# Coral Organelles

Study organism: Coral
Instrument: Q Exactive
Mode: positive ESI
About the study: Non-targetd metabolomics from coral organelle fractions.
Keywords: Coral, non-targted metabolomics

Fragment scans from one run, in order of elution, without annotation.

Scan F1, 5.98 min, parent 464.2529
107.083:22 119.088:20 328.182:82 329.195:21 428.193:38 428.276:999 429.278:226 430.284:40 464.253:187

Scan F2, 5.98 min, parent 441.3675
97.106:52 105.071:193 112.075:63 115.087:363 116.073:131 129.058:54 133.094:175 147.079:109 147.121:154 149.136:80 157.104:173 158.074:86 158.105:83 175.023:63 175.110:389 184.043:51 189.128:74 190.165:59 192.134:156 193.080:54 193.122:65 210.104:77 211.086:999 213.088:121 228.116:452 245.056:53 301.219:72 406.253:124

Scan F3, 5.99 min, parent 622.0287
168.002:5 269.936:9 287.948:6 289.943:11 290.926:6 291.939:7 311.948:6 329.959:7 331.952:18 333.950:5 349.962:5 351.958:15 353.955:6 373.962:8 393.969:36 395.966:6 413.975:29 415.973:22 455.984:36 457.984:11 475.993:34 477.002:5 477.990:62 478.988:6 540.006:144 541.007:19 558.017:50 622.029:999

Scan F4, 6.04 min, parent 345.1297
105.072:119 107.087:59 119.083:52 131.061:38 147.081:38 149.024:999 149.059:40 150.028:205 155.089:47 167.025:39 168.096:38 171.110:73 173.128:39 174.132:38 180.089:46 181.103:46 183.117:69 190.094:39 217.065:51 245.093:70 247.019:150 261.137:43 262.131:40 302.243:46 303.040:72 303.083:885 304.082:209 345.128:419

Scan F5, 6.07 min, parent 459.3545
98.978:15 104.108:14 116.072:39 127.030:16 129.067:15 150.134:15 158.080:15 159.080:16 162.114:14 173.095:16 175.146:25 194.157:15 219.210:17 236.150:111 237.163:24 243.142:24 250.065:17 255.081:20 264.869:14 303.176:17 318.217:16 380.318:18 387.156:15 397.095:16 397.314:14 417.230:23 457.402:32 459.354:999

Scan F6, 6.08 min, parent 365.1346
95.050:59 98.080:78 107.049:91 107.087:52 108.015:67 117.067:126 126.023:71 129.028:50 131.035:47 132.084:62 133.098:79 137.128:63 147.115:49 153.072:48 156.091:49 163.086:47 163.143:80 189.032:44 191.134:54 192.147:47 195.030:53 216.142:47 221.121:44 237.123:57 318.109:44 327.191:52 347.257:118 365.135:999

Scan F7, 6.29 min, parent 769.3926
365.134:999 366.139:217 367.142:33 367.223:572 368.225:145 427.244:144 428.245:36

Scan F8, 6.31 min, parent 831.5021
367.223:999 368.226:236 369.230:33 427.244:408 428.247:104

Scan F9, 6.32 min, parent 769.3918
307.209:22 363.200:42 363.255:40 365.134:999 365.246:22 366.140:237 367.222:811 368.230:176 369.231:29 427.247:161 428.246:54

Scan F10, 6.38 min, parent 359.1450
119.085:9 121.024:10 121.064:7 143.085:7 149.023:144 150.029:20 155.068:16 157.104:7 158.100:6 167.079:6 177.165:5 198.066:5 235.063:8 243.132:5 245.077:17 246.961:6 247.021:13 271.090:11 279.046:5 297.057:9 303.015:10 303.083:217 304.055:9 304.083:39 315.075:8 359.145:999

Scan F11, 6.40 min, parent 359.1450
95.088:36 97.070:33 105.037:34 105.075:27 108.052:23 109.097:28 111.043:23 116.067:26 128.070:35 143.071:25 149.024:273 155.067:29 180.094:25 191.103:24 245.076:51 252.946:26 257.143:61 267.084:24 271.097:27 275.150:180 276.162:31 296.301:47 301.140:54 303.085:339 303.995:35 304.079:29 310.155:23 359.144:999

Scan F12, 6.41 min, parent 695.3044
149.027:28 184.070:42 211.003:20 275.152:32 287.140:22 293.123:23 303.085:65 341.204:37 359.145:999 360.147:179 361.153:69 365.209:97 366.199:36 366.241:24 367.174:41 367.209:45 368.237:23 370.243:23 373.188:21 373.227:39 375.188:27 375.244:181 376.246:33 406.220:22 423.265:21 561.240:22 662.362:28 693.456:65

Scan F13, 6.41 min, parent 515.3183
100.071:48 105.072:42 106.068:149 116.110:35 118.088:42 124.081:41 156.098:43 161.131:35 173.136:38 185.123:35 195.007:39 197.047:57 197.133:45 204.041:177 231.168:41 252.143:517 275.146:37 276.158:36 297.065:59 309.183:52 351.307:65 359.151:35 436.385:37 454.385:38 496.301:37 498.375:80 513.405:50 515.321:999

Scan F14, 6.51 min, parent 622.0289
125.992:10 269.935:9 287.950:7 289.943:14 290.928:10 291.937:9 311.948:7 329.957:8 331.955:21 333.947:7 351.961:17 352.946:7 353.955:8 373.964:8 393.970:45 413.976:29 415.971:28 416.960:6 455.988:29 457.984:12 475.995:40 477.988:66 478.984:8 540.005:176 541.009:17 558.018:51 559.016:7 622.029:999

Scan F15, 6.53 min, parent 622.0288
274.932:7 287.947:7 289.943:15 290.927:11 291.940:8 311.949:6 329.955:7 331.954:24 333.948:8 349.964:7 351.959:16 353.954:9 354.940:8 373.966:8 393.970:41 395.968:7 413.979:25 415.973:25 455.986:37 457.983:10 475.994:35 477.989:70 478.990:9 540.006:155 541.009:19 558.016:60 559.019:7 622.029:999

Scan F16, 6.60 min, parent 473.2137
105.069:50 123.003:60 173.096:57 173.129:81 193.052:77 199.150:44 211.146:51 213.164:46 219.137:55 229.159:127 245.153:40 257.153:153 258.154:77 275.162:163 285.117:41 285.150:89 299.168:73 303.161:285 304.159:81 321.166:447 322.168:105 343.149:198 399.175:825 400.180:194 409.351:53 417.186:49 471.338:76 473.215:999

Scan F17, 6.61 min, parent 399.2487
98.983:56 105.036:32 109.098:49 121.101:42 131.084:20 133.102:22 137.059:116 138.064:37 151.978:23 156.066:26 157.102:33 177.122:30 185.132:21 199.150:28 217.157:25 309.277:999 310.280:195 311.274:35 396.281:22 397.298:32

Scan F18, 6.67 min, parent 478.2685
175.112:24 442.292:999 443.293:242 444.287:23 478.268:192

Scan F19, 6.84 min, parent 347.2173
109.103:54 110.063:28 117.073:45 119.084:45 121.064:48 123.079:35 131.086:29 133.108:35 138.095:33 139.999:27 147.120:45 159.080:30 161.127:29 179.145:159 180.093:29 180.140:47 184.070:27 187.115:27 191.146:48 202.113:36 203.182:29 213.119:30 220.991:33 227.100:35 288.227:36 291.158:34 306.128:33 347.219:999

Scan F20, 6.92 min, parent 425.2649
98.948:66 98.985:185 109.099:85 125.061:55 135.075:62 138.095:57 143.089:64 162.025:59 163.147:102 168.097:67 175.103:81 181.130:77 183.112:95 186.138:64 197.129:101 209.176:58 211.114:65 218.012:69 220.019:53 260.090:56 263.158:54 274.989:70 278.848:66 364.291:58 367.225:270 368.218:61 423.227:54 425.265:999

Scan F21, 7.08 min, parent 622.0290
125.992:8 267.939:7 269.937:8 287.948:9 289.943:11 290.926:8 291.937:6 329.957:8 331.954:20 333.949:8 351.960:19 353.954:8 373.963:5 391.972:5 393.968:38 395.963:7 413.975:24 415.973:23 455.987:35 457.982:14 475.992:33 477.989:55 478.988:7 540.006:149 541.008:16 558.016:54 559.018:8 622.029:999

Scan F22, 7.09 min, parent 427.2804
97.063:69 107.091:45 129.070:60 131.084:115 135.120:41 147.110:52 158.084:46 158.127:46 159.117:43 171.120:62 173.099:79 191.107:42 195.109:46 199.150:71 201.160:64 216.148:61 233.132:62 253.197:44 267.173:104 285.182:71 311.296:102 312.300:99 321.270:41 367.221:110 382.364:121 424.229:43 425.249:69 427.283:999

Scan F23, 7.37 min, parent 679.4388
109.102:326 135.120:199 137.020:796 151.036:558 173.128:271 193.044:249 204.976:183 227.142:203 261.203:212 299.143:192 328.186:196 351.172:289 351.215:999 352.213:236 449.280:267 451.274:214 467.286:388 511.325:174 527.313:631 528.300:190 529.323:437 603.377:388 604.377:304 621.394:761 623.259:234 663.413:225 664.420:181 677.495:176

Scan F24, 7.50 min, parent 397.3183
98.980:35 109.101:31 117.959:34 143.030:37 144.080:999 146.086:36 147.113:36 148.955:32 149.131:38 151.111:31 154.078:37 157.103:42 160.127:36 162.093:35 165.123:33 172.013:31 173.098:116 183.113:53 185.058:45 187.115:31 191.109:165 192.113:38 194.110:34 209.127:43 229.070:33 271.202:52 303.195:30 380.279:34

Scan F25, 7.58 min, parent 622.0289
125.991:7 204.973:6 269.930:6 287.948:9 289.943:15 290.925:10 291.937:12 311.943:7 329.957:6 331.954:24 333.947:9 351.959:16 353.951:10 373.964:8 393.970:32 395.963:6 413.976:25 415.971:34 455.988:34 457.979:13 475.993:37 476.993:7 477.989:60 478.990:7 540.005:160 541.013:18 558.017:49 622.029:999

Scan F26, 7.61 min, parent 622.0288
125.990:10 269.939:11 287.947:10 289.941:15 290.924:10 291.937:13 311.950:7 331.952:25 333.948:10 349.961:10 351.959:15 352.947:9 353.957:7 391.978:7 393.971:48 413.977:31 415.971:28 455.989:37 456.986:7 457.985:11 475.994:42 477.988:79 478.987:7 540.006:177 541.007:22 558.015:61 559.021:7 622.029:999

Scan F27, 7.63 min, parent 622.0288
125.992:6 204.972:6 269.938:11 274.932:6 289.942:15 290.926:7 291.938:8 311.945:6 329.956:7 331.953:16 333.949:7 351.960:13 353.950:7 373.962:9 393.970:40 395.961:7 413.977:28 415.969:27 455.986:31 457.981:12 475.993:37 477.988:58 478.990:7 540.005:155 541.010:15 558.016:51 561.248:8 622.029:999

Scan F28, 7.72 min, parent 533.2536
433.196:72 433.245:41 434.246:78 435.253:176 436.257:63 447.218:199 448.223:82 461.227:112 463.300:39 471.173:27 471.236:28 486.203:48 487.250:34 489.241:32 491.243:27 499.203:38 500.223:154 501.221:44 502.233:28 505.256:143 506.225:107 507.272:391 508.272:75 515.242:999 516.243:369 517.255:89 518.242:47 533.254:621

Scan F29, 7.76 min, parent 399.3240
111.085:66 116.971:59 135.081:110 145.101:110 146.069:72 147.073:53 149.099:52 155.085:59 157.107:55 159.116:64 163.116:51 171.114:80 173.097:696 174.101:114 175.109:173 187.084:66 191.106:999 201.129:113 209.077:77 213.129:133 219.210:52 227.145:66 229.163:62 241.161:75 255.170:61 288.925:54 381.311:94 399.323:59

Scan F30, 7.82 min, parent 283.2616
95.088:443 97.068:589 100.079:443 102.093:999 103.093:311 105.071:306 107.088:636 109.090:330 113.021:288 117.064:302 130.120:500 131.087:801 135.118:429 139.115:306 155.083:325 158.155:618 159.127:438 163.147:330 175.147:452 177.164:519 188.148:316 199.146:622 201.138:368 223.209:311 225.047:424 228.894:377 267.203:288 281.180:302

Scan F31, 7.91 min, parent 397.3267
107.089:67 144.078:71 147.104:63 159.114:116 161.090:54 169.099:58 173.134:66 175.112:70 179.108:54 183.112:68 185.134:74 191.172:58 195.118:66 196.094:63 199.141:65 201.041:66 211.143:106 213.166:102 221.222:53 226.174:61 245.159:79 253.192:99 273.200:56 282.716:56 311.236:55 362.191:53 381.314:73 397.326:999

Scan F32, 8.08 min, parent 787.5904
123.083:27 137.023:28 175.087:27 175.105:25 176.072:30 184.075:161 186.095:30 186.140:27 191.100:34 196.001:32 205.040:29 239.246:31 315.182:31 317.101:28 325.154:30 333.132:25 389.198:33 395.293:28 407.293:35 417.346:27 488.198:31 516.236:32 585.321:28 620.402:31 620.818:27 648.521:27 785.119:35 787.589:999

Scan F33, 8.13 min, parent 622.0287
125.992:8 204.973:7 245.937:7 269.934:9 287.943:7 289.941:11 291.935:6 309.949:8 311.946:7 329.956:7 331.952:21 349.963:7 351.961:17 353.953:9 393.969:43 395.964:9 411.983:6 413.976:32 415.970:24 455.984:34 457.984:17 475.995:35 477.989:82 478.992:6 540.006:167 541.009:20 558.016:60 622.029:999

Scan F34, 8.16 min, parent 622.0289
125.991:8 247.933:6 274.933:8 287.945:9 289.942:18 290.928:9 291.936:9 311.950:7 331.953:23 333.951:8 351.958:19 353.954:10 373.965:9 391.971:7 393.969:36 395.963:10 413.976:25 415.970:26 455.984:44 457.982:9 475.993:46 477.988:62 478.992:8 540.006:171 541.005:24 558.017:57 559.015:9 622.029:999

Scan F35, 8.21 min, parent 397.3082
95.084:111 105.068:95 121.102:121 123.114:67 135.117:91 137.058:221 145.103:64 147.081:175 151.145:66 161.100:83 173.099:99 175.073:74 175.114:62 177.090:116 189.091:999 189.128:66 190.094:228 191.104:176 201.126:92 203.109:103 211.107:62 229.121:83 247.237:67 251.179:59 275.241:88 286.191:70 379.296:64 397.303:104

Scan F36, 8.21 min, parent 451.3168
98.985:32 109.104:114 123.114:65 128.062:39 147.116:39 153.090:32 155.010:34 160.071:35 161.132:29 175.120:67 175.146:34 184.075:29 185.132:39 189.124:51 201.084:42 214.994:29 225.161:31 227.175:46 235.147:32 241.153:28 243.179:43 263.124:28 287.158:28 297.218:50 333.097:29 413.325:39 449.354:43 451.318:999

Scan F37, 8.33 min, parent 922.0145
142.936:74 162.901:51 173.119:69 183.180:47 190.897:74 212.093:53 249.131:46 265.096:47 268.998:54 284.815:56 300.821:72 330.281:48 335.140:49 355.262:47 375.183:62 412.181:57 429.135:49 455.180:46 511.209:53 542.058:48 565.968:56 585.235:48 647.443:53 699.513:46 922.011:999

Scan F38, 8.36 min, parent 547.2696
145.060:54 195.985:54 212.070:45 229.075:49 298.348:67 345.119:64 356.258:50 376.713:48 381.191:48 460.172:50 461.195:55 462.156:48 473.195:125 476.213:140 482.121:47 487.202:74 503.245:83 504.253:121 505.265:58 515.247:80 516.230:48 517.246:101 518.271:55 519.268:136 520.269:113 531.174:50 532.236:70 547.262:999

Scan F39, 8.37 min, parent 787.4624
107.087:20 115.084:20 161.133:34 162.911:19 176.122:19 193.091:21 207.105:39 251.181:26 254.104:23 261.140:24 267.045:19 284.814:31 291.122:30 307.267:22 325.214:21 335.196:19 336.230:19 351.213:21 390.123:26 405.235:25 406.220:28 480.209:19 510.323:19 643.452:19 765.254:21 784.357:19 785.197:29 787.462:999

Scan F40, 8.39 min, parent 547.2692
166.094:127 167.105:101 175.153:102 405.207:148 435.205:138 435.270:226 436.243:101 447.071:101 447.215:379 461.230:511 462.244:337 473.196:158 475.216:228 476.192:129 476.267:119 477.245:112 487.240:122 488.254:102 489.256:153 490.236:117 506.260:109 515.235:129 516.246:102 517.263:120 520.254:116 521.291:509 522.287:291 547.269:999

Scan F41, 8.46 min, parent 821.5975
106.968:45 118.090:37 127.062:38 131.074:45 156.113:38 162.908:56 184.085:50 242.876:35 269.103:39 292.156:40 325.182:50 339.197:47 351.128:43 375.163:36 423.320:34 427.315:92 428.325:107 471.267:39 505.691:39 522.379:34 628.472:42 680.498:35 749.566:36 818.482:40 819.507:73 821.600:999

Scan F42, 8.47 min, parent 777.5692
98.985:13 130.069:9 131.055:9 135.113:12 177.118:9 184.071:13 184.889:11 225.011:10 239.108:9 253.169:11 284.816:16 298.095:11 302.217:11 318.884:9 336.210:9 339.148:10 355.020:10 365.136:13 403.330:10 427.311:16 459.327:9 520.989:12 743.493:13 760.578:11 774.542:14 775.525:13 775.631:12 777.569:999

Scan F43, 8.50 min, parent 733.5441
98.103:13 107.087:12 115.059:14 119.072:11 129.051:13 145.101:11 163.149:17 164.918:14 184.081:12 184.886:16 188.152:11 251.090:11 253.294:15 255.221:11 278.178:11 284.810:13 286.087:12 300.237:12 302.817:11 344.224:11 355.302:18 360.334:12 375.206:13 569.426:11 673.448:11 675.466:16 731.613:16 733.546:999

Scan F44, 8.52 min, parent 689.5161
95.089:11 111.116:11 137.101:12 157.103:10 159.117:15 169.083:11 180.107:14 183.103:10 202.090:14 203.105:10 217.119:11 230.158:12 235.165:14 241.169:11 252.183:10 260.199:10 279.102:13 313.269:14 339.273:12 345.008:10 354.227:11 355.138:11 415.236:11 601.411:12 671.439:10 687.499:15 687.586:10 689.515:999

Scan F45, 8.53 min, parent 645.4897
113.053:5 117.074:8 140.037:19 151.112:6 177.036:5 178.111:7 189.168:8 229.127:5 253.269:7 280.980:5 313.097:6 335.205:6 460.284:6 473.324:7 474.332:6 475.299:5 503.379:18 542.409:5 577.392:5 641.515:5 643.461:16 645.491:999

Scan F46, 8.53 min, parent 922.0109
162.911:36 163.907:48 190.900:104 197.156:39 239.086:36 254.145:57 309.228:45 337.254:37 353.162:48 356.190:47 379.891:39 397.233:53 415.894:38 431.128:36 460.194:36 467.104:41 619.031:38 650.031:39 693.474:36 823.422:36 922.011:999

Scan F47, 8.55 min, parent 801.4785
96.085:9 125.095:8 152.043:8 167.106:17 184.074:20 185.094:11 185.122:8 187.162:7 199.134:12 205.081:8 207.100:10 313.157:8 337.273:8 366.227:7 380.238:7 399.335:8 405.219:17 406.248:7 408.007:7 420.241:18 443.350:8 603.353:30 604.360:12 631.419:11 762.947:8 798.489:11 799.571:10 801.477:999

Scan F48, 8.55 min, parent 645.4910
109.105:77 123.082:52 125.098:49 140.037:73 147.117:54 160.119:58 176.110:45 179.142:56 184.889:97 187.075:45 189.125:70 191.175:46 195.136:55 216.105:69 255.211:48 259.126:46 279.254:59 285.241:50 295.143:52 311.142:78 313.250:45 380.221:47 387.289:49 419.336:70 420.227:48 643.432:60 643.477:49 645.491:999

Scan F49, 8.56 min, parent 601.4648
103.088:22 111.047:16 133.099:22 141.077:18 145.049:21 151.075:27 161.126:15 179.173:21 197.126:15 201.135:23 202.123:15 214.133:19 221.121:15 223.107:15 229.167:19 245.087:15 277.109:15 293.210:15 301.211:18 303.089:48 307.297:15 315.306:15 327.236:16 346.032:18 357.162:16 483.944:21 558.007:21 601.462:999

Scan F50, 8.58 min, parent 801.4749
95.090:40 107.056:46 184.070:51 195.142:34 200.129:35 209.081:43 215.174:31 221.146:35 235.980:37 246.121:38 247.094:41 260.829:38 315.195:35 316.141:33 376.237:31 395.180:42 401.894:32 437.336:63 498.268:33 535.342:33 536.335:34 590.272:35 603.356:32 619.654:34 633.345:34 637.272:32 801.476:999

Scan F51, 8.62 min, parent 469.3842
98.986:57 118.083:62 119.083:52 121.102:106 122.033:47 127.056:46 135.083:54 155.011:67 162.911:58 176.107:47 184.898:83 203.096:56 213.106:51 224.094:74 243.176:53 280.100:47 286.813:49 319.223:47 371.300:53 422.336:71 467.296:58 467.445:175 469.385:999
